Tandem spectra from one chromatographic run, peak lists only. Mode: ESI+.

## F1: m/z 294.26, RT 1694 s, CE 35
m/z	I(rel)
172.91	0.023
249.01	1.000
250.00	0.103

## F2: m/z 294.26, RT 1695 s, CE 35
m/z	I(rel)
173.09	0.027
249.07	1.000
250.08	0.114

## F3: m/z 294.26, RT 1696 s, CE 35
m/z	I(rel)
172.99	0.023
249.05	1.000
250.07	0.088

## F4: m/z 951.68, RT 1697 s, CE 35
m/z	I(rel)
773.21	0.458
823.36	0.435
854.61	0.507
891.56	0.546
892.47	0.485
903.14	0.370
905.34	0.438
913.06	0.381
916.12	0.366
918.92	0.514
921.23	0.737
923.39	0.432
929.11	0.396
931.65	0.783
932.76	1.000
933.53	0.441
935.47	0.356
936.92	0.710

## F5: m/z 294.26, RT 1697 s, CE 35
m/z	I(rel)
173.14	0.021
249.08	1.000
250.14	0.092

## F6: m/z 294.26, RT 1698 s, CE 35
m/z	I(rel)
173.08	0.024
249.01	1.000
250.09	0.100

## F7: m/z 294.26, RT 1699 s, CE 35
m/z	I(rel)
249.05	1.000
250.20	0.100

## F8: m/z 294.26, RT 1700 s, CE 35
m/z	I(rel)
249.05	1.000
250.12	0.102

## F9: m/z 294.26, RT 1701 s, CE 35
m/z	I(rel)
173.07	0.027
249.07	1.000
250.16	0.084

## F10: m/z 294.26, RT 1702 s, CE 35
m/z	I(rel)
173.18	0.023
249.03	1.000
250.02	0.072

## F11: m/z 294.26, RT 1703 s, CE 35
m/z	I(rel)
173.02	0.028
249.06	1.000
250.05	0.089

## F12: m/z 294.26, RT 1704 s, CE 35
m/z	I(rel)
173.06	0.022
249.03	1.000
250.09	0.093

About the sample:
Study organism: Arabidopsis thaliana
Instrument: LTQ-FT (Thermo Fisher Scientific)
Sample: organism: Arabidopsis thaliana; tissue: culture cell; ecotype: T87
Project: Arabidopsis thaliana T87 culture cell metabolite analysis
